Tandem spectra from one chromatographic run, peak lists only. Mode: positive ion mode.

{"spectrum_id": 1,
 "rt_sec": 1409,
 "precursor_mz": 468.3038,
 "ms2": {"91.0434": 48,"105.0677": 91,"261.2530": 47,"283.1600": 50,"285.2496": 140,"290.0469": 44,"291.2460": 1000,"292.2541": 133,"296.2791": 41,"313.2329": 46,"327.1294": 53,"327.2858": 500,"328.2737": 163,"339.2846": 56,"361.2865": 59,"365.2301": 67,"387.0997": 48,"411.3729": 44,"423.3302": 66,"448.3829": 44,"452.2736": 48,"468.3100": 98}}

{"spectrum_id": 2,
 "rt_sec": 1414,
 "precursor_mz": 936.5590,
 "ms2": {"105.0642": 329,"109.0998": 247,"242.3059": 267,"291.2387": 514,"299.2780": 253,"329.1948": 281,"339.2036": 260,"340.2349": 281,"343.1215": 363,"361.2740": 1000,"385.1767": 322,"413.1537": 253,"427.4156": 260,"444.2076": 356,"484.1521": 370,"491.3112": 288,"542.1359": 308,"733.4337": 294,"793.5162": 267,"898.5130": 288,"921.5419": 349,"922.6285": 267}}

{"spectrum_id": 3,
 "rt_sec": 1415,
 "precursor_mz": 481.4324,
 "ms2": {"95.0565": 22,"181.1670": 35,"207.1576": 23,"283.1778": 40,"291.2488": 101,"311.2549": 31,"327.2069": 34,"339.2768": 57,"343.1360": 22,"347.2097": 24,"356.2988": 31,"364.0795": 23,"377.9613": 22,"394.2797": 31,"409.3072": 23,"445.3382": 28,"448.2462": 26,"465.3112": 24,"465.4335": 24,"467.3402": 103,"479.3226": 63,"481.4359": 1000}}

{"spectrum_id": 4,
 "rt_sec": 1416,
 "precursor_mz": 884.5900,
 "ms2": {"265.0647": 273,"277.2233": 196,"278.2215": 397,"291.2393": 1000,"292.2492": 325,"299.2583": 201,"333.3207": 211,"343.1290": 268,"350.1730": 201,"375.2546": 459,"396.1574": 222,"463.0662": 217,"551.2397": 232,"581.4716": 510,"582.4758": 201,"595.4451": 345,"597.4762": 325,"689.3815": 201,"701.1113": 206,"704.9325": 211,"868.5596": 371,"869.5761": 237}}

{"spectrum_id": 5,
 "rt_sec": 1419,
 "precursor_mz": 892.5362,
 "ms2": {"105.0623": 451,"134.0813": 296,"270.1849": 290,"291.2370": 506,"299.2460": 346,"313.2312": 1000,"332.2672": 241,"344.2832": 247,"350.1914": 235,"355.2583": 346,"360.1897": 241,"361.2728": 241,"366.2559": 235,"393.1803": 259,"462.3229": 235,"529.2764": 278,"603.4684": 271,"604.4727": 376,"624.3766": 253,"637.3292": 247,"646.8951": 265,"876.5652": 302}}

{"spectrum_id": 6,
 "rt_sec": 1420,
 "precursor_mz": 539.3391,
 "ms2": {"120.0460": 23,"291.2381": 44,"313.2228": 30,"319.2087": 18,"321.2589": 19,"342.0563": 19,"357.3421": 18,"358.3003": 36,"359.1611": 18,"403.2721": 39,"420.3029": 126,"421.3232": 26,"485.2766": 21,"499.1525": 25,"505.2862": 18,"522.3122": 162,"523.2990": 47,"523.4825": 27,"525.1790": 18,"536.3943": 20,"537.4473": 27,"539.3335": 1000}}

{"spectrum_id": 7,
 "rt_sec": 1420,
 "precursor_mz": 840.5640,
 "ms2": {"89.0533": 44,"103.0326": 57,"107.0881": 86,"123.8315": 48,"125.0833": 52,"277.2209": 64,"291.2391": 69,"321.2348": 130,"331.2372": 45,"343.1127": 62,"380.1974": 56,"455.3363": 49,"543.2877": 49,"552.4121": 61,"634.3478": 68,"685.3129": 49,"685.7583": 50,"823.5737": 239,"824.5578": 299,"825.5448": 91,"826.4794": 50,"840.5560": 1000}}

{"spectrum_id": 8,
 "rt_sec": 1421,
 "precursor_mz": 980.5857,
 "ms2": {"105.0680": 712,"106.0687": 135,"121.0745": 58,"252.1328": 58,"267.1652": 103,"270.1877": 58,"302.0874": 63,"313.2243": 97,"314.1807": 55,"373.2211": 93,"374.2086": 100,"409.2708": 56,"443.2798": 56,"519.3293": 57,"556.4107": 72,"592.5126": 69,"627.2839": 56,"691.3562": 62,"963.5430": 84,"964.5709": 261,"965.5757": 67,"980.5994": 1000}}

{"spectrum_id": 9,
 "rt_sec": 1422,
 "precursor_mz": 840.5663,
 "ms2": {"105.0586": 65,"118.0949": 52,"121.0689": 59,"277.2245": 73,"278.2151": 33,"280.2254": 34,"291.2507": 72,"322.2334": 31,"355.1623": 31,"431.0945": 40,"485.2907": 31,"500.2668": 34,"548.2481": 31,"557.2079": 35,"562.9341": 40,"648.4672": 39,"823.5327": 78,"824.5336": 266,"825.5863": 67,"826.5622": 51,"837.6230": 34,"840.5645": 1000}}

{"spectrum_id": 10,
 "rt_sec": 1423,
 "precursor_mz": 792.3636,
 "ms2": {"155.0711": 38,"327.1430": 135,"328.1483": 73,"345.1572": 200,"346.1677": 64,"413.1805": 133,"414.1822": 36,"431.1888": 172,"432.1857": 53,"499.2119": 108,"517.2234": 241,"518.2342": 39,"603.2590": 89,"603.5278": 140,"604.2645": 46,"604.5430": 97,"605.5402": 73,"606.5563": 44,"614.4146": 48,"775.3257": 110,"776.3376": 55,"792.3640": 1000}}

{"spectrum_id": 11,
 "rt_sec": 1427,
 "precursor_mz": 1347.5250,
 "ms2": {"383.1043": 16,"401.1013": 16,"469.1397": 21,"487.1479": 21,"555.1722": 33,"573.1915": 14,"641.2208": 32,"659.2321": 16,"727.2597": 26,"745.2743": 21,"813.2869": 27,"814.2973": 15,"831.2901": 39,"832.3163": 15,"899.3386": 19,"917.3178": 20,"918.3505": 11,"985.3763": 22,"1003.3834": 24,"1071.3961": 17,"1089.3962": 15,"1347.5253": 1000}}

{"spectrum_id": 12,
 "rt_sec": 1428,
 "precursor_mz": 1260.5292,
 "ms2": {"155.0706": 80,"156.0707": 29,"367.1345": 21,"539.2020": 36,"571.2285": 23,"625.2484": 23,"639.2598": 38,"643.2488": 22,"657.2704": 31,"711.2789": 38,"725.3035": 34,"743.3171": 33,"811.3293": 44,"829.3446": 32,"897.3662": 36,"915.3723": 27,"983.3974": 31,"1069.4479": 32,"1256.5876": 84,"1257.5754": 114,"1258.5807": 47,"1260.5332": 1000}}

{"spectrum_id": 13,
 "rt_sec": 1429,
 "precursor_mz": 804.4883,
 "ms2": {"105.0637": 429,"106.0644": 85,"269.1494": 54,"327.1917": 83,"353.2039": 72,"373.2069": 56,"374.2264": 51,"397.2433": 55,"403.3956": 52,"433.0721": 54,"474.2442": 54,"514.2545": 50,"515.3135": 55,"516.2430": 63,"535.4681": 65,"683.3698": 57,"744.3911": 55,"754.8008": 52,"787.4807": 318,"788.4738": 326,"789.5190": 86,"804.4764": 1000}}

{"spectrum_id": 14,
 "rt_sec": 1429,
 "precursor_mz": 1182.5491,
 "ms2": {"101.0539": 46,"155.0730": 124,"169.0848": 28,"273.1345": 26,"327.1456": 66,"341.1626": 27,"345.1460": 91,"346.1588": 21,"359.1612": 59,"363.1646": 20,"431.1808": 35,"467.1740": 26,"653.2679": 30,"703.3074": 26,"725.2972": 20,"739.3212": 23,"811.3234": 24,"825.3669": 31,"829.3358": 23,"911.3770": 27,"1165.5319": 35,"1182.5504": 1000}}

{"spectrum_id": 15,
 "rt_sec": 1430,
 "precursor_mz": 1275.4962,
 "ms2": {"469.1408": 18,"556.1946": 17,"587.1965": 18,"641.2310": 33,"652.8202": 17,"655.2263": 20,"673.2283": 24,"727.2661": 32,"728.2385": 30,"741.2574": 17,"745.2449": 20,"759.2883": 27,"813.3056": 37,"827.3168": 24,"828.2946": 19,"845.3074": 40,"913.3477": 22,"931.3561": 24,"1017.3974": 20,"1018.3995": 21,"1086.4481": 17,"1275.5103": 1000}}

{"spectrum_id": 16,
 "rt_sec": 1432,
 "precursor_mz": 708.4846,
 "ms2": {"95.0829": 50,"277.2127": 49,"287.2228": 47,"291.2418": 120,"292.2365": 55,"303.1142": 40,"309.1956": 114,"345.2346": 41,"358.2184": 35,"400.2791": 36,"410.3307": 38,"417.3067": 49,"418.2953": 45,"421.2648": 47,"478.2176": 38,"482.2961": 38,"592.3592": 42,"671.3871": 69,"691.4624": 293,"692.4659": 118,"706.4189": 58,"708.4841": 1000}}

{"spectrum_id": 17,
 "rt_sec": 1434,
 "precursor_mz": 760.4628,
 "ms2": {"101.0580": 36,"105.0698": 316,"147.0764": 48,"291.2411": 95,"309.1870": 38,"343.1152": 38,"353.2267": 34,"353.3254": 27,"373.2144": 159,"374.2100": 44,"419.2337": 27,"472.3437": 40,"639.3790": 165,"640.3657": 29,"699.4539": 39,"743.4370": 493,"744.4357": 274,"745.4592": 79,"747.4854": 65,"757.4607": 192,"758.4611": 297,"760.4623": 1000}}

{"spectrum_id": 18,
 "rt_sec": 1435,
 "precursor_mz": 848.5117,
 "ms2": {"105.0664": 1000,"106.0713": 178,"133.0928": 83,"226.1096": 75,"256.0623": 83,"277.0830": 89,"299.2565": 870,"300.2602": 188,"356.1971": 81,"373.2128": 175,"386.1816": 80,"394.3450": 85,"397.2691": 89,"425.2626": 119,"435.2479": 77,"463.2431": 97,"505.3031": 111,"831.4559": 141,"832.4777": 571,"833.4756": 219,"834.5100": 114,"848.5125": 731}}

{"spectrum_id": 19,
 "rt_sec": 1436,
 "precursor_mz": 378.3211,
 "ms2": {"95.0746": 92,"105.0748": 220,"107.0791": 225,"145.1204": 1000,"289.2328": 83,"301.1847": 99,"305.2403": 95,"316.2094": 85,"323.1903": 85,"330.0221": 111,"335.1643": 102,"341.2397": 128,"342.2405": 125,"346.2317": 95,"359.2673": 208,"361.1048": 95,"361.2966": 244,"362.2887": 156,"363.0361": 99,"363.2571": 99,"372.2639": 87,"376.2712": 250}}

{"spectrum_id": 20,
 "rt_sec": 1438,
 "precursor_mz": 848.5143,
 "ms2": {"103.0508": 82,"105.0693": 1000,"106.0677": 295,"268.1773": 101,"296.1694": 105,"299.2616": 630,"300.2504": 156,"301.1324": 72,"309.1800": 96,"365.1345": 79,"373.2626": 75,"374.2185": 133,"397.2366": 85,"418.2398": 95,"490.3010": 64,"594.3484": 72,"649.3196": 62,"728.3905": 148,"831.5082": 178,"832.4990": 396,"833.4935": 216,"848.5118": 657}}

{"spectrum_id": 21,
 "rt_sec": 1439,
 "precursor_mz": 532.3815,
 "ms2": {"105.0713": 275,"107.0790": 199,"133.1030": 159,"277.2135": 469,"278.2030": 132,"291.2567": 480,"298.1681": 141,"303.2266": 152,"312.2782": 143,"321.2445": 353,"391.1620": 129,"394.3042": 148,"395.2834": 164,"403.2260": 1000,"404.2361": 136,"489.2901": 127,"499.3049": 370,"514.3315": 185,"515.3557": 949,"516.3658": 360,"517.3357": 150,"530.3405": 263}}

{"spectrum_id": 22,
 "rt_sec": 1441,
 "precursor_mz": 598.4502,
 "ms2": {"95.0801": 178,"111.0732": 123,"284.1751": 185,"289.1653": 151,"291.2408": 291,"311.1316": 340,"311.2896": 813,"312.3011": 159,"327.2900": 123,"331.2352": 195,"367.2522": 113,"407.3097": 112,"451.3086": 112,"564.4739": 121,"580.3190": 138,"581.4171": 586,"582.4403": 278,"583.4124": 134,"584.3318": 223,"595.4339": 130,"596.3881": 242,"598.4518": 1000}}

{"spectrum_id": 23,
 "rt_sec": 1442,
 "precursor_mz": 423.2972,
 "ms2": {"91.0514": 60,"95.0751": 73,"105.0716": 104,"107.0800": 62,"120.0460": 55,"280.1712": 54,"289.2118": 54,"291.2250": 41,"304.2664": 62,"307.2266": 50,"319.2278": 41,"363.2410": 100,"378.2782": 47,"383.2542": 48,"388.2495": 238,"405.2704": 95,"406.2755": 1000,"407.1486": 42,"407.2729": 169,"408.2693": 81,"421.2838": 317,"423.3012": 752}}

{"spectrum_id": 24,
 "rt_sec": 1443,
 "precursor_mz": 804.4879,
 "ms2": {"103.0535": 33,"105.0671": 729,"106.0702": 130,"133.0832": 77,"269.1584": 37,"299.2325": 27,"327.1766": 27,"353.2119": 32,"373.2193": 50,"374.2242": 38,"417.2721": 33,"596.3741": 27,"683.3825": 69,"684.4017": 34,"685.4056": 29,"699.3759": 33,"743.4191": 27,"787.4655": 332,"788.4644": 246,"788.7689": 27,"789.4686": 79,"804.4816": 1000}}

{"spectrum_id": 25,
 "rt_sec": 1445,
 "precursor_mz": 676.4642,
 "ms2": {"105.0638": 35,"291.2473": 216,"309.1966": 45,"316.2332": 37,"341.1747": 49,"345.1313": 56,"368.2740": 36,"370.2567": 65,"387.2799": 81,"388.2872": 58,"389.2917": 39,"409.2771": 48,"535.3179": 60,"552.3109": 46,"598.4808": 51,"657.3896": 58,"659.4363": 364,"660.4420": 227,"661.4205": 98,"673.4202": 46,"674.4475": 93,"676.4561": 1000}}

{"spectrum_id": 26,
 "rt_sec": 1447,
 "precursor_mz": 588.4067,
 "ms2": {"99.0619": 70,"289.1428": 1000,"290.1507": 156,"290.2226": 81,"291.2432": 247,"292.2613": 62,"330.1662": 113,"333.2320": 78,"335.2447": 55,"353.2299": 52,"377.2709": 53,"425.1991": 53,"467.3249": 80,"483.3436": 55,"527.3386": 89,"568.3478": 54,"571.3839": 536,"572.3863": 215,"573.3976": 135,"585.3205": 64,"586.3395": 60,"588.4056": 442}}

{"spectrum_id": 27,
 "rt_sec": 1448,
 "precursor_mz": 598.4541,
 "ms2": {"291.2380": 868,"301.2405": 207,"309.1310": 357,"309.2210": 239,"311.1354": 882,"312.1569": 200,"316.1817": 211,"322.2494": 239,"353.3165": 218,"354.1364": 211,"377.1227": 200,"415.2607": 225,"481.3980": 221,"562.4470": 218,"563.3910": 229,"566.3782": 218,"579.3671": 250,"581.3998": 279,"582.4260": 279,"583.4359": 364,"584.3543": 468,"598.4454": 1000}}

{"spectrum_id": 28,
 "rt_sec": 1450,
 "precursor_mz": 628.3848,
 "ms2": {"105.0670": 770,"287.1920": 148,"289.2199": 368,"291.2308": 136,"311.2567": 309,"315.1772": 151,"329.1726": 138,"333.2480": 148,"359.2056": 241,"373.2016": 254,"403.2285": 545,"491.2823": 143,"507.2947": 1000,"508.3098": 311,"573.4734": 266,"574.4984": 190,"611.3533": 988,"612.3632": 476,"615.4005": 309,"625.3851": 507,"626.3911": 546,"628.3918": 621}}

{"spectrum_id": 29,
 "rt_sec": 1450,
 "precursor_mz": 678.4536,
 "ms2": {"93.0597": 83,"107.0788": 91,"133.0826": 83,"273.2199": 77,"289.2277": 187,"291.2374": 591,"293.2653": 77,"335.2527": 109,"364.2327": 81,"369.2858": 75,"387.2889": 164,"388.3053": 97,"389.0928": 84,"447.2939": 95,"525.3148": 103,"535.2899": 153,"537.3112": 96,"659.4174": 535,"660.4412": 156,"661.4096": 189,"676.4602": 1000,"678.4550": 398}}

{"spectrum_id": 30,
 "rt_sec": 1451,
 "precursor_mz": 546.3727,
 "ms2": {"117.0643": 88,"133.0808": 97,"270.1201": 70,"271.1982": 173,"289.2139": 543,"290.2170": 175,"291.2310": 550,"292.2305": 70,"317.2454": 70,"333.2497": 169,"335.2274": 79,"377.2535": 124,"395.2862": 83,"418.2312": 70,"421.2913": 105,"424.3047": 75,"483.3281": 127,"485.3124": 72,"527.3478": 1000,"528.3670": 804,"530.3858": 93,"544.3672": 252}}

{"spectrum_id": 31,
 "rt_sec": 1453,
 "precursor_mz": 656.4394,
 "ms2": {"106.0803": 117,"133.0911": 111,"278.1216": 122,"287.2090": 1000,"291.2304": 529,"309.1819": 114,"331.2213": 119,"335.2460": 131,"353.2208": 127,"354.2116": 137,"365.1293": 317,"365.2469": 129,"366.2609": 111,"369.3017": 183,"370.3653": 112,"371.2077": 107,"397.2564": 106,"398.2744": 111,"415.2733": 135,"584.4335": 137,"592.3340": 107,"654.4398": 116}}

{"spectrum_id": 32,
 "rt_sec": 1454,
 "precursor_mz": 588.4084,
 "ms2": {"106.0719": 58,"121.0627": 72,"287.2051": 159,"288.2079": 60,"289.2097": 566,"290.2235": 74,"291.2371": 67,"323.1922": 46,"325.1526": 57,"333.2450": 114,"359.2105": 75,"377.2801": 81,"403.2230": 66,"421.2833": 60,"447.2601": 658,"448.2734": 172,"527.3543": 79,"571.3773": 903,"572.3837": 342,"573.3889": 112,"585.3312": 66,"588.4069": 1000}}

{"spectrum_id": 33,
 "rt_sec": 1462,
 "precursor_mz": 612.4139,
 "ms2": {"105.0677": 231,"107.0438": 153,"121.0611": 466,"133.0868": 316,"265.1719": 157,"287.2118": 146,"291.2340": 1000,"292.2561": 190,"309.1979": 403,"311.1839": 139,"315.1747": 165,"317.2031": 460,"335.2630": 272,"341.3229": 165,"353.2160": 168,"379.3255": 159,"397.2582": 150,"398.3253": 141,"415.2432": 152,"417.3336": 344,"577.5167": 152,"609.3498": 137}}

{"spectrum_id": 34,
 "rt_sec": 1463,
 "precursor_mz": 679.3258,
 "ms2": {"133.0825": 127,"259.1147": 151,"281.1006": 308,"291.2443": 156,"327.1462": 235,"345.1635": 342,"363.1597": 150,"393.3056": 145,"413.1784": 164,"431.1967": 294,"445.1974": 278,"449.1918": 147,"499.2129": 226,"517.2331": 308,"531.2520": 129,"535.2679": 128,"603.2755": 283,"659.4202": 248,"660.4467": 283,"661.4429": 155,"676.4496": 687,"677.4719": 1000}}

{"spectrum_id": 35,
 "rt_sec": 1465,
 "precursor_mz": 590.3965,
 "ms2": {"91.0484": 106,"103.0505": 161,"107.0877": 105,"121.0603": 245,"131.0738": 96,"132.0837": 119,"273.2240": 77,"283.1824": 112,"289.1544": 145,"291.2373": 1000,"292.2487": 224,"309.1896": 138,"335.2646": 144,"353.2189": 182,"398.2618": 113,"431.2543": 80,"441.2812": 129,"485.3483": 82,"571.3833": 317,"572.3719": 126,"573.3466": 82,"588.4191": 159}}

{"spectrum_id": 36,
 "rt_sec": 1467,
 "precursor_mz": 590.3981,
 "ms2": {"105.0662": 105,"121.0633": 120,"133.0793": 196,"289.2057": 142,"291.2339": 1000,"292.2380": 154,"309.1871": 86,"317.2498": 81,"327.2006": 104,"335.2557": 119,"353.2127": 92,"354.2260": 86,"385.2245": 67,"397.2331": 67,"441.2980": 67,"447.2595": 82,"571.4045": 159,"572.3870": 84,"573.3667": 74,"574.3799": 85,"587.3579": 62,"588.3946": 142}}

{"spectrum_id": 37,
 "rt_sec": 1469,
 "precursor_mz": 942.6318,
 "ms2": {"121.0468": 606,"321.1880": 639,"338.1964": 672,"343.2863": 606,"346.2207": 885,"379.2358": 705,"383.2197": 623,"395.3117": 754,"396.2846": 820,"409.2293": 787,"440.2602": 1000,"477.2713": 721,"486.2548": 705,"541.2747": 656,"552.4275": 672,"573.1201": 754,"592.3266": 623,"605.5162": 754,"703.5181": 787,"716.3845": 688,"798.5615": 787,"927.5768": 738}}

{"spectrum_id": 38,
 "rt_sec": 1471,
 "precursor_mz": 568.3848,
 "ms2": {"91.0437": 106,"103.0481": 94,"105.0622": 87,"121.0612": 257,"131.0643": 131,"133.0847": 204,"273.2176": 115,"291.2316": 1000,"292.2310": 365,"299.1904": 112,"309.1967": 152,"310.1860": 106,"333.2204": 110,"335.2561": 182,"353.2200": 131,"397.2546": 144,"429.2523": 181,"441.2758": 98,"473.2789": 88,"485.3151": 130,"566.3115": 88,"568.3777": 93}}

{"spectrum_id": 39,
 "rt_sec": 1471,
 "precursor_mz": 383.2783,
 "ms2": {"57.9673": 170,"97.0722": 166,"103.0458": 170,"110.0563": 179,"271.1549": 1000,"273.2061": 175,"277.2318": 166,"278.2199": 193,"278.3187": 166,"304.2695": 166,"305.2387": 377,"309.1058": 188,"322.2056": 305,"324.3439": 265,"329.3577": 188,"338.3378": 247,"339.3599": 179,"343.2189": 278,"349.2707": 278,"351.2761": 170,"352.3712": 184,"364.2079": 265}}

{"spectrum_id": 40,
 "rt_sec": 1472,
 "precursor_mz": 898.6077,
 "ms2": {"262.2192": 418,"279.0861": 364,"290.2488": 382,"291.2266": 800,"292.2340": 1000,"302.0986": 391,"311.2548": 391,"318.0988": 391,"353.2469": 464,"377.1338": 354,"406.1556": 354,"423.2332": 345,"458.3569": 527,"481.8567": 464,"521.4679": 436,"534.3823": 391,"537.3552": 409,"543.2323": 418,"715.1815": 373,"882.5373": 727,"883.5709": 982,"895.9700": 391}}

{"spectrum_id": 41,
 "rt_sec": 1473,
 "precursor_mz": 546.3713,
 "ms2": {"91.0467": 204,"105.0663": 276,"107.0741": 122,"121.0615": 273,"133.0840": 253,"273.2193": 212,"279.1581": 113,"289.2167": 241,"291.2324": 1000,"292.2345": 260,"299.1725": 110,"309.1850": 249,"333.2369": 190,"335.2513": 283,"336.2625": 114,"353.2115": 121,"403.2274": 142,"441.2744": 235,"527.3705": 397,"528.3543": 167,"529.3340": 179,"544.3864": 123}}

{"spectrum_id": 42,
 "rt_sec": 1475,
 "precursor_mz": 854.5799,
 "ms2": {"87.0350": 63,"121.0614": 169,"291.2414": 165,"303.0764": 70,"328.7151": 65,"335.2696": 121,"346.3320": 65,"353.1958": 96,"361.2408": 83,"412.2783": 63,"423.3010": 75,"424.3016": 90,"433.2971": 66,"475.2914": 75,"589.0962": 63,"646.2833": 65,"837.5549": 113,"838.5702": 670,"839.5717": 220,"840.6509": 66,"851.5750": 76,"854.5882": 1000}}

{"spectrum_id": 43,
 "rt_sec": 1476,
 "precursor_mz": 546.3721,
 "ms2": {"91.0479": 187,"103.0492": 163,"105.0692": 91,"121.0600": 323,"133.0837": 250,"273.2182": 82,"279.1607": 100,"289.2253": 108,"291.2300": 1000,"292.2335": 203,"309.1934": 131,"317.2414": 123,"333.2361": 120,"335.2514": 244,"353.2196": 197,"397.2435": 120,"403.2374": 164,"404.2470": 111,"441.2839": 83,"527.3560": 282,"528.3611": 139,"544.3819": 164}}

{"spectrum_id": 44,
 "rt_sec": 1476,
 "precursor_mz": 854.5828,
 "ms2": {"121.0585": 82,"123.0817": 90,"131.0675": 93,"166.0777": 47,"261.2028": 51,"291.2360": 325,"292.2465": 148,"318.2350": 53,"335.2373": 51,"397.2284": 78,"425.2254": 73,"478.2429": 60,"507.2246": 56,"574.3709": 70,"601.4224": 54,"794.5385": 75,"837.5248": 111,"838.5636": 594,"839.5585": 470,"840.5522": 69,"851.6691": 61,"854.5861": 1000}}

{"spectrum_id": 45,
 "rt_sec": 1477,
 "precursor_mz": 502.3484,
 "ms2": {"91.0468": 112,"103.0506": 138,"105.0656": 141,"107.0818": 140,"121.0670": 236,"133.0825": 162,"271.1651": 123,"273.2237": 130,"289.2234": 101,"290.2102": 107,"291.2292": 651,"292.2314": 324,"297.1732": 121,"317.2462": 248,"333.2352": 154,"335.2556": 152,"359.1918": 301,"441.2628": 130,"459.2805": 110,"482.3757": 195,"483.3296": 122,"500.3894": 1000}}

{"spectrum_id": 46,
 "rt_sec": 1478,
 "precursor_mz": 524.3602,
 "ms2": {"91.0515": 107,"105.0638": 141,"107.0789": 84,"121.0607": 312,"131.0719": 87,"133.0811": 191,"274.2199": 69,"291.2303": 1000,"292.2287": 289,"299.1847": 163,"309.1893": 146,"317.2310": 159,"335.2592": 107,"336.2508": 96,"341.1948": 105,"353.2122": 116,"441.2780": 109,"490.3266": 72,"503.3108": 75,"522.2149": 93,"522.3537": 97,"522.5071": 70}}

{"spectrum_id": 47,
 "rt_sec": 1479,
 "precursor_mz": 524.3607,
 "ms2": {"91.0446": 108,"93.0642": 84,"103.0525": 123,"107.0856": 86,"119.0595": 65,"121.0597": 453,"122.0647": 70,"133.0888": 207,"273.2124": 135,"291.2314": 1000,"292.2369": 165,"309.1874": 223,"317.2426": 245,"327.2068": 66,"335.2626": 213,"336.2631": 61,"343.2072": 77,"353.2109": 132,"354.2145": 58,"397.2444": 84,"429.2385": 72,"503.3004": 120}}

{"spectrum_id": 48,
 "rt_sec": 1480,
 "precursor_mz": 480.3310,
 "ms2": {"105.0687": 219,"121.0634": 395,"133.0872": 324,"247.2028": 69,"273.2332": 75,"279.1666": 75,"289.2425": 125,"291.2304": 1000,"292.2348": 114,"297.1725": 78,"299.1896": 74,"309.1909": 222,"317.2545": 129,"335.2681": 136,"341.1937": 90,"343.1338": 106,"353.2304": 207,"356.2877": 77,"385.2205": 72,"415.2904": 82,"474.3338": 86,"478.2910": 130}}

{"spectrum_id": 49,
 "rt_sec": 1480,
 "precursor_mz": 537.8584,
 "ms2": {"93.0650": 311,"105.0649": 638,"131.0873": 373,"277.2022": 328,"278.2129": 531,"291.2389": 932,"292.2408": 650,"315.1766": 1000,"317.2317": 311,"318.2238": 390,"335.2723": 503,"343.1212": 695,"371.2153": 350,"397.1614": 362,"401.1814": 379,"406.2317": 678,"419.2499": 882,"501.3679": 424,"518.3174": 486,"519.3622": 396,"535.3557": 808,"536.2967": 819}}

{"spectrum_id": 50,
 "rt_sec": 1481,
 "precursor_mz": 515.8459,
 "ms2": {"91.0569": 374,"103.0548": 298,"119.0814": 225,"273.2197": 218,"277.2114": 485,"278.2232": 302,"285.2384": 263,"289.2422": 279,"291.2380": 1000,"292.2376": 233,"349.2792": 344,"355.2841": 389,"359.2179": 233,"380.2278": 221,"427.3667": 469,"435.3247": 248,"481.2850": 248,"496.3275": 279,"497.3315": 233,"498.3242": 275,"513.3924": 271,"514.3236": 336}}

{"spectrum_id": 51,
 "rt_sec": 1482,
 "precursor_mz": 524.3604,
 "ms2": {"91.0482": 138,"103.0517": 149,"105.0671": 136,"119.0802": 155,"121.0629": 497,"131.0698": 87,"133.0833": 378,"273.2183": 119,"291.2317": 1000,"292.2315": 273,"309.1906": 144,"317.2454": 118,"327.1976": 85,"335.2555": 237,"353.2155": 160,"371.2177": 73,"385.2049": 70,"397.2383": 105,"441.2852": 76,"459.2705": 79,"473.2761": 68,"503.3147": 125}}

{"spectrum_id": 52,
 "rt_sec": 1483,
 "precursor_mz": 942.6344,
 "ms2": {"117.0752": 209,"124.1167": 223,"289.2485": 205,"291.2430": 396,"292.2401": 345,"304.1588": 236,"325.2297": 209,"353.2844": 236,"399.1872": 218,"427.3527": 286,"449.3340": 1000,"488.2774": 195,"498.1514": 209,"517.2477": 241,"520.2198": 241,"548.8261": 218,"553.1221": 195,"632.4999": 214,"647.4147": 332,"727.1847": 218,"926.6163": 304,"927.6406": 523}}

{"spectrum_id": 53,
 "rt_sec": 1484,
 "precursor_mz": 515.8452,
 "ms2": {"105.0622": 367,"121.0693": 243,"271.1572": 198,"277.2325": 158,"283.2244": 132,"288.1664": 140,"289.2098": 201,"291.2304": 1000,"292.2279": 240,"299.1762": 227,"305.2451": 190,"309.1960": 185,"317.2208": 135,"322.2256": 132,"327.2073": 135,"329.2057": 132,"342.1657": 140,"347.2809": 153,"359.1997": 187,"371.1977": 132,"465.3115": 132,"496.1686": 158}}

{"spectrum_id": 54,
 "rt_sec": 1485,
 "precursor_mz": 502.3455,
 "ms2": {"91.0481": 71,"93.0663": 85,"103.0512": 134,"105.0665": 116,"107.0412": 94,"119.0729": 88,"121.0630": 341,"133.0829": 269,"273.2198": 72,"289.2221": 161,"291.2318": 1000,"292.2278": 202,"309.1853": 134,"317.2431": 81,"335.2613": 141,"353.2207": 95,"359.1998": 126,"360.1991": 68,"397.2426": 101,"459.2715": 63,"483.3296": 140,"500.3796": 72}}

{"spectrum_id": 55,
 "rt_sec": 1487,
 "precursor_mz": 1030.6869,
 "ms2": {"107.0583": 5,"117.0874": 12,"121.0531": 11,"131.0701": 10,"133.0831": 57,"248.2090": 6,"273.2343": 16,"289.2335": 19,"291.2287": 100,"292.2336": 21,"335.2570": 6,"427.4810": 6,"428.3604": 6,"1013.6617": 28,"1014.6811": 19,"1030.6860": 1000}}

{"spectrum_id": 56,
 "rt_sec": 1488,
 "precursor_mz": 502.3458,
 "ms2": {"91.0499": 161,"93.0652": 107,"103.0508": 234,"104.0594": 66,"105.0659": 169,"107.0612": 66,"119.0828": 160,"121.0622": 591,"131.0700": 80,"133.0848": 485,"273.2238": 134,"291.2306": 1000,"292.2338": 200,"309.1920": 133,"317.2515": 75,"333.2424": 67,"335.2578": 158,"353.2105": 91,"397.2404": 86,"441.2646": 67,"459.2691": 81,"483.3294": 76}}

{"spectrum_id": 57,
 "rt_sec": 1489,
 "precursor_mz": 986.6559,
 "ms2": {"107.0786": 13,"117.0869": 16,"119.0746": 9,"121.0650": 40,"131.0634": 13,"133.0826": 97,"134.0840": 14,"147.0779": 14,"247.2004": 14,"273.2200": 17,"274.2060": 10,"289.2386": 18,"291.2307": 102,"292.2383": 62,"317.2553": 16,"353.2083": 9,"397.2365": 15,"969.6262": 57,"970.6409": 83,"971.6376": 34,"983.0480": 9,"986.6644": 1000}}

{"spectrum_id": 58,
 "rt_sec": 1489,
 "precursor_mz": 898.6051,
 "ms2": {"113.0682": 274,"117.0854": 311,"121.0706": 274,"124.0873": 238,"133.0835": 549,"147.0796": 256,"289.2534": 348,"291.2396": 677,"292.2494": 281,"293.2471": 232,"368.2293": 262,"441.2354": 244,"449.3368": 421,"509.8446": 244,"601.3261": 244,"672.6917": 262,"756.4360": 262,"760.3181": 305,"814.2129": 293,"882.6066": 939,"883.5706": 1000,"884.5329": 317}}

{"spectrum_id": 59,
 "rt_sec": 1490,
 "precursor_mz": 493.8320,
 "ms2": {"87.0421": 194,"91.0553": 236,"103.0493": 224,"105.0704": 418,"117.0759": 221,"121.0601": 563,"122.0863": 221,"133.0783": 213,"273.2278": 472,"287.0829": 209,"291.2346": 1000,"309.1960": 266,"320.2390": 243,"335.2517": 240,"353.3150": 582,"356.2822": 430,"457.2591": 247,"461.2906": 350,"476.2729": 198,"477.2698": 232,"491.3554": 198,"492.2657": 392}}

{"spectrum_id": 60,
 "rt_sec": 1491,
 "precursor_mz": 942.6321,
 "ms2": {"89.0514": 144,"91.0558": 121,"121.0624": 230,"133.0836": 583,"247.2054": 144,"273.2184": 156,"291.2269": 1000,"292.2362": 772,"293.2448": 321,"309.2068": 119,"317.2610": 163,"336.2525": 179,"441.2441": 221,"485.2802": 158,"556.3765": 123,"646.3339": 116,"925.5827": 116,"926.6213": 751,"926.9199": 121,"927.6174": 972,"928.3517": 137,"928.6844": 172}}

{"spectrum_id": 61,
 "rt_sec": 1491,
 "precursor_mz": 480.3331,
 "ms2": {"89.0571": 65,"91.0487": 174,"103.0504": 218,"105.0652": 111,"107.0750": 66,"119.0814": 103,"121.0635": 371,"133.0853": 400,"165.0895": 68,"273.2199": 69,"289.2407": 65,"291.2290": 1000,"292.2384": 128,"309.1924": 120,"317.2483": 89,"335.2610": 124,"341.2003": 82,"341.3025": 109,"353.2059": 86,"356.2918": 260,"357.3008": 93,"459.2790": 140}}

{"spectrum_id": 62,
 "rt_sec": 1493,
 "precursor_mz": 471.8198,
 "ms2": {"103.0416": 297,"105.0694": 324,"120.0438": 183,"130.0761": 196,"165.0995": 174,"291.2314": 1000,"292.2361": 260,"293.2274": 165,"315.1811": 358,"329.1381": 180,"333.2730": 171,"349.2370": 196,"373.1929": 165,"409.1487": 171,"427.3292": 407,"428.3440": 443,"435.3336": 199,"452.2219": 321,"453.3163": 447,"454.4162": 174,"455.3665": 281,"469.2318": 315}}

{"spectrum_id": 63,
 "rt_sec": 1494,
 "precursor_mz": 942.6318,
 "ms2": {"91.0451": 70,"119.0487": 66,"121.0627": 362,"131.0631": 86,"133.0855": 301,"261.2363": 73,"273.2266": 260,"291.2311": 688,"292.2343": 457,"293.2379": 87,"335.2645": 104,"353.2300": 68,"398.2250": 69,"441.2926": 97,"468.3086": 87,"486.2916": 101,"574.4287": 70,"782.4414": 77,"926.6044": 875,"927.6180": 1000,"928.6132": 192,"939.4894": 93}}

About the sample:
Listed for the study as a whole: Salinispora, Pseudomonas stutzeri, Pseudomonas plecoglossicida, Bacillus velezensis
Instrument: micrOTOF-Q II
Preparation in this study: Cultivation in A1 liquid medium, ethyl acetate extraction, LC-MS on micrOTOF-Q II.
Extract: ethyl acetate
Material: culture extract
Medium: A1 liquid medium
Dataset: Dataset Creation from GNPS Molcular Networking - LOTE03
